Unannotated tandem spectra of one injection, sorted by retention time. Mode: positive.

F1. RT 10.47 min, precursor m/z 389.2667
m/z 115.035 height 30
m/z 123.069 height 27
m/z 150.032 height 27
m/z 163.115 height 30
m/z 225.192 height 35
m/z 237.120 height 26
m/z 303.291 height 33
m/z 368.144 height 27
m/z 387.213 height 39
m/z 387.246 height 100

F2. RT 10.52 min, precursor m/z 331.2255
m/z 125.022 height 100
m/z 161.009 height 80
m/z 163.153 height 70
m/z 197.102 height 78
m/z 213.055 height 93
m/z 219.061 height 98
m/z 240.269 height 70
m/z 277.145 height 83
m/z 311.119 height 70
m/z 329.184 height 87

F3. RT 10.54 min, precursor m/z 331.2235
m/z 91.053 height 77
m/z 120.959 height 79
m/z 147.114 height 89
m/z 147.928 height 85
m/z 162.094 height 72
m/z 185.126 height 83
m/z 241.137 height 89
m/z 261.124 height 74
m/z 271.150 height 91
m/z 272.132 height 100

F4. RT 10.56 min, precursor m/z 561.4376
m/z 226.950 height 38
m/z 449.284 height 100
m/z 471.425 height 32
m/z 493.290 height 31
m/z 501.462 height 31
m/z 558.560 height 35
m/z 559.354 height 45
m/z 559.432 height 86
m/z 559.475 height 87
m/z 559.561 height 46

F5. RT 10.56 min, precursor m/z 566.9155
m/z 111.113 height 17
m/z 158.966 height 43
m/z 226.950 height 100
m/z 251.163 height 14
m/z 284.286 height 15
m/z 510.555 height 17
m/z 520.594 height 15
m/z 564.418 height 15
m/z 565.368 height 22
m/z 565.398 height 15

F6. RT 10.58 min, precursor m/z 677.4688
m/z 158.960 height 60
m/z 222.192 height 61
m/z 226.951 height 87
m/z 294.229 height 65
m/z 323.181 height 64
m/z 543.398 height 62
m/z 640.451 height 100
m/z 674.464 height 74
m/z 675.540 height 66
m/z 675.658 height 62

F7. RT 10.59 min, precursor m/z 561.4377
m/z 445.363 height 69
m/z 449.285 height 50
m/z 558.458 height 70
m/z 558.491 height 100
m/z 558.557 height 50
m/z 559.314 height 69
m/z 559.389 height 59
m/z 559.437 height 52
m/z 559.499 height 85
m/z 559.569 height 71

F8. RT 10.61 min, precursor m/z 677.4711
m/z 151.143 height 42
m/z 181.083 height 44
m/z 226.948 height 66
m/z 246.135 height 50
m/z 251.116 height 45
m/z 313.197 height 50
m/z 351.719 height 52
m/z 608.402 height 45
m/z 674.482 height 59
m/z 675.489 height 100

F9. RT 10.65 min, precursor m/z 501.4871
m/z 158.968 height 100
m/z 195.060 height 30
m/z 226.949 height 77
m/z 265.073 height 29
m/z 291.249 height 29
m/z 352.874 height 30
m/z 443.348 height 29
m/z 445.275 height 30
m/z 498.588 height 42
m/z 499.440 height 77

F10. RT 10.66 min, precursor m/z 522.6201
m/z 141.089 height 40
m/z 267.796 height 39
m/z 268.294 height 42
m/z 282.310 height 67
m/z 319.254 height 40
m/z 481.245 height 53
m/z 487.865 height 51
m/z 519.410 height 42
m/z 520.308 height 45
m/z 520.584 height 100

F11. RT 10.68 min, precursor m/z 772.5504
m/z 226.951 height 100
m/z 361.169 height 29
m/z 362.929 height 99
m/z 371.243 height 37
m/z 430.912 height 45
m/z 477.316 height 29
m/z 494.561 height 54
m/z 495.559 height 37
m/z 770.570 height 37
m/z 770.623 height 34

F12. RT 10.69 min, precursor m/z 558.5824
m/z 158.962 height 100
m/z 277.140 height 45
m/z 308.187 height 43
m/z 315.184 height 76
m/z 361.230 height 52
m/z 415.368 height 43
m/z 449.284 height 50
m/z 539.406 height 49
m/z 555.477 height 66
m/z 556.482 height 66

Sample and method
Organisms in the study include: Acropora, Porites
MS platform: maXis
Preparation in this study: Tissue discs extracted in 70% methanol/30% water; Bruker maXis qTOF, water-acetonitrile gradient with 0.1% formic acid, 0.5 ml/min, positive mode data-dependent MS/MS.
Method: maXis qTOF positive mode
Transect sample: C
Material: coral or algae tissue disc
Extract: 70% methanol
Setting: Starbuck island
Project: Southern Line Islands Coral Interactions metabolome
